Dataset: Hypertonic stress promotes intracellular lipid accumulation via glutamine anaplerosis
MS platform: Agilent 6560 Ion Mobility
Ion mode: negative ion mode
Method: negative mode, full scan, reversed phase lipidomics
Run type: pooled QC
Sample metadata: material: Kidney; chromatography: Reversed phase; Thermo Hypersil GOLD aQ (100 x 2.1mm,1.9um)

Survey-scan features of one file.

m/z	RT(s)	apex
1514.124	797	8.3e3
886.606	798	2.0e4
690.507	798	1.9e4
796.549	798	1.5e4
185.365	798	8.8e3
185.117	798	8.1e3
1633.139	799	2.0e4
194.834	800	1.6e4
194.583	800	1.5e4
195.087	800	1.1e4
194.330	800	9.7e3
1450.083	801	1.8e4
201.668	801	9.1e3
172.944	801	8.4e3
173.184	801	8.3e3
1434.069	802	2.2e4
201.413	802	1.4e4
201.157	802	1.3e4
179.237	802	1.2e4
179.481	802	1.2e4
1582.115	802	9.9e3
179.726	802	7.6e3
654.531	803	2.3e4
784.510	803	1.7e4
178.993	803	7.6e3
239.059	804	1.3e4
185.614	804	8.7e3
185.861	804	7.9e3
207.814	804	7.8e3
772.582	805	1.2e4
1658.151	805	1.1e4
638.536	805	1.0e4
1488.107	805	8.1e3
1675.169	806	1.8e4
173.045	806	1.1e4
827.620	807	1.4e4
635.596	807	1.3e4
785.576	807	9.0e3
1326.070	808	2.5e4
1494.100	808	1.8e4
1238.040	808	8.5e3
117.019	809	7.8e3
106.475	810	9.8e3
106.675	810	9.4e3
1102.048	811	1.2e4
129.019	811	1.0e4
593.528	811	8.4e3
1390.125	812	1.9e4
1252.054	812	9.8e3
834.756	812	8.3e3
1240.053	812	8.0e3
860.768	813	1.0e4
624.521	813	8.9e3
1344.082	814	2.2e4
1416.137	814	1.8e4
1364.100	814	1.7e4
755.549	814	1.5e4
688.526	814	9.4e3
772.552	815	2.1e4
1484.105	815	2.0e4
1110.036	815	1.2e4
1441.104	815	1.0e4
1515.092	816	1.2e4
1321.082	817	2.2e4
868.611	817	1.1e4
1577.150	817	9.8e3
1450.875	817	9.2e3
622.525	817	7.8e3
244.988	817	7.7e3
957.567	818	1.5e4
692.661	818	9.4e3
1679.130	818	8.9e3
291.006	818	8.9e3
844.554	819	1.3e4
226.996	819	7.8e3
1554.138	820	1.6e4
1578.106	820	1.4e4
1567.123	820	1.3e4
853.637	820	1.2e4
719.656	820	1.2e4
689.644	820	1.2e4
1505.110	821	1.6e4
781.569	821	1.4e4
826.573	821	1.4e4
591.571	821	1.3e4
1641.133	821	8.3e3
276.993	821	8.0e3
1495.105	822	1.4e4
773.572	823	1.4e4
1479.097	823	1.3e4
1572.156	823	1.2e4
1642.182	823	1.2e4
643.033	823	8.4e3
531.020	823	8.0e3
413.012	823	7.7e3
1520.120	824	2.4e4
1626.197	824	1.6e4
1588.171	824	9.6e3
1545.133	824	8.3e3
1600.174	825	2.3e4
877.583	825	1.9e4
908.600	825	1.8e4
1584.164	825	1.8e4
1580.141	825	9.4e3
924.593	826	1.8e4
823.565	826	1.2e4
1652.211	826	9.8e3
509.021	826	7.7e3
649.612	827	1.6e4
581.525	827	1.1e4
629.030	827	7.6e3
837.604	827	7.6e3
1165.756	828	1.9e4
733.674	828	7.8e3
1191.771	829	1.0e4
1434.102	829	9.0e3
835.736	829	8.9e3
1119.749	829	7.9e3
1480.107	830	2.4e4
826.590	830	2.2e4
1516.100	830	2.1e4
903.597	830	1.9e4
779.703	830	9.7e3
1424.047	830	8.7e3
906.618	830	8.6e3
862.560	831	1.3e4
1501.135	832	2.0e4
708.658	832	1.8e4
679.622	832	1.2e4
1458.111	832	1.1e4
1280.080	832	1.1e4
758.563	832	1.0e4
852.612	832	9.7e3
624.557	832	8.7e3
715.538	832	8.4e3
1493.094	833	1.4e4
886.577	833	1.3e4
619.600	833	8.1e3
1518.107	834	1.3e4
631.602	834	1.1e4
1506.129	835	2.3e4
1457.107	835	1.4e4
1558.152	836	2.0e4
564.536	836	1.9e4
1610.192	836	1.0e4
1320.082	836	8.5e3
1477.124	836	8.2e3
705.670	837	1.9e4
1406.086	837	1.9e4
892.639	837	1.6e4
1255.071	837	1.2e4
1519.109	837	1.1e4
662.573	838	1.4e4
901.615	838	1.4e4
759.563	838	9.7e3
854.623	839	2.1e4
747.685	839	9.8e3
1586.197	840	1.7e4
313.078	840	9.9e3
239.059	841	1.9e4
1422.119	841	1.6e4
165.038	841	1.2e4
1628.209	841	1.1e4
1500.539	841	9.3e3
1487.533	842	1.1e4
1342.119	842	8.9e3
1475.031	842	7.7e3
865.591	843	1.4e4
1550.168	844	1.9e4
1579.174	844	9.2e3
1481.150	845	1.6e4
731.630	845	1.0e4
1469.134	847	8.2e3
1461.131	848	2.5e4
718.538	848	2.4e4
1487.148	849	1.7e4
735.686	849	1.7e4
908.637	850	2.3e4
813.605	850	2.1e4
1296.080	850	1.4e4
722.672	850	9.6e3
1530.148	850	8.3e3
1556.153	850	8.2e3
1505.136	850	8.2e3
647.632	851	1.5e4
1504.150	851	9.9e3
1588.217	852	1.3e4
1507.145	853	1.0e4
1600.150	854	1.1e4
1629.216	855	8.5e3
1630.230	856	2.3e4
1688.198	859	2.1e4
824.579	859	1.4e4
578.551	860	1.9e4
820.549	860	8.0e3
1412.160	860	7.9e3
1452.891	862	2.2e4
1549.201	862	8.1e3
838.563	863	1.4e4
968.580	863	9.8e3
